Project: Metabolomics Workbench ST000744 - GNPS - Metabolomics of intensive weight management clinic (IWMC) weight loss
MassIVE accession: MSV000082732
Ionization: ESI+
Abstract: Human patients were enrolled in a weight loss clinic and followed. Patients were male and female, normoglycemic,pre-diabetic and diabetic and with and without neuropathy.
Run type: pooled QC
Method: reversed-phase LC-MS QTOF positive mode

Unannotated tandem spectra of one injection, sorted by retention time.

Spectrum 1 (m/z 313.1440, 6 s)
data = [(149.018, 100), (91.052, 73), (205.080, 30), (239.061, 5), (271.929, 3), (59.062, 2), (121.026, 2), (296.191, 2)]

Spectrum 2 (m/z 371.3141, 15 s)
data = [(59.060, 100), (268.968, 29), (129.051, 21), (355.098, 12), (111.041, 7), (166.945, 7), (241.174, 6), (259.180, 6), (354.361, 6), (147.062, 5), (354.264, 5), (268.249, 5), (88.111, 4), (326.921, 4), (101.059, 4), (128.948, 3), (310.943, 3), (355.211, 2), (353.195, 2), (266.953, 2)]

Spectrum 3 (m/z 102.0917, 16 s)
data = [(60.045, 100), (102.088, 83), (60.081, 18)]

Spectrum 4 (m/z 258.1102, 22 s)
data = [(176.008, 100), (104.108, 55), (93.944, 52), (181.087, 40), (125.000, 28), (142.056, 27), (184.067, 25), (241.147, 21), (223.097, 21), (116.888, 20), (176.052, 20), (98.917, 17), (114.896, 15), (156.939, 11), (213.151, 10), (176.042, 9), (133.097, 8), (198.866, 6), (135.005, 5), (132.022, 5), (223.107, 3), (86.103, 3)]

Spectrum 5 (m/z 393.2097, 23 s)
data = [(294.873, 100), (114.893, 61), (393.204, 60), (112.895, 28), (292.874, 15), (136.939, 11), (212.972, 5), (310.846, 4), (138.938, 4), (294.926, 4), (276.902, 3), (212.869, 3), (252.859, 3), (218.948, 2)]

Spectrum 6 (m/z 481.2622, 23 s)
data = [(136.939, 100), (316.920, 80), (300.946, 72), (218.942, 72), (234.917, 20), (382.950, 18), (398.923, 13), (284.972, 8), (202.968, 7), (112.895, 3), (444.915, 2)]

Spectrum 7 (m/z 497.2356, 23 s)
data = [(497.235, 100), (316.920, 35), (136.939, 32), (218.943, 24), (234.917, 17), (398.923, 13), (300.946, 11), (332.895, 8), (414.897, 3), (317.924, 1)]

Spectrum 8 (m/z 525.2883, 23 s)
data = [(278.899, 100), (112.896, 84), (442.908, 75), (136.939, 70), (443.913, 48), (270.825, 47), (114.892, 47), (292.869, 45), (426.761, 43), (294.876, 42), (268.833, 38), (360.963, 38), (316.923, 34), (426.909, 30), (234.913, 29), (292.885, 28), (218.939, 26), (361.010, 23), (262.929, 22), (276.896, 21), (424.763, 21), (286.811, 21), (202.967, 21), (360.908, 18), (427.020, 18), (329.962, 18), (284.966, 17), (138.935, 17), (480.963, 17), (165.967, 16), (263.043, 16), (426.967, 16), (427.925, 15), (465.176, 15), (344.962, 15), (360.734, 14)]

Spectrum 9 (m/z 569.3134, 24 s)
data = [(569.309, 100), (307.012, 81), (471.025, 27), (389.008, 19), (112.896, 13), (471.159, 12), (487.002, 10), (294.869, 10), (136.938, 10), (292.883, 10), (533.827, 10), (291.034, 9), (470.783, 8), (166.952, 7), (316.921, 7), (268.830, 7), (310.849, 7), (234.924, 6), (116.889, 6), (114.893, 6), (218.942, 6), (286.804, 5), (389.095, 5), (332.892, 5), (471.964, 5), (373.035, 5), (471.178, 5), (294.880, 5), (308.842, 5), (296.862, 4), (138.936, 4), (302.946, 4), (468.779, 4), (389.037, 4), (558.689, 4), (405.056, 4)]

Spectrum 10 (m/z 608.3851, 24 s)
data = [(510.776, 100), (292.875, 93), (510.932, 80), (294.874, 75), (112.896, 73), (114.893, 69), (270.827, 62), (136.939, 61), (166.951, 50), (510.596, 45), (308.849, 43), (234.915, 40), (316.916, 40), (312.842, 35), (526.913, 35), (508.796, 35), (510.269, 34), (526.232, 34), (510.805, 33), (428.759, 31), (310.851, 29), (300.946, 29), (548.775, 27), (262.755, 26), (332.899, 25), (330.954, 25), (218.938, 25), (346.926, 25), (284.803, 23), (412.786, 23), (116.891, 22), (428.917, 20), (272.825, 19), (426.764, 18), (570.819, 18), (278.900, 18)]

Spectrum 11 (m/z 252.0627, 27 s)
data = [(252.065, 100), (235.168, 47), (210.123, 17), (101.058, 8), (179.112, 7), (235.097, 5), (149.019, 4), (150.024, 4), (119.051, 3), (168.986, 3), (129.068, 3), (217.130, 2), (135.085, 2), (112.894, 2), (57.070, 2), (138.936, 1), (170.105, 1)]

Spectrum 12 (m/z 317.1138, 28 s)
data = [(136.940, 100), (317.115, 68), (218.943, 50), (234.917, 22)]
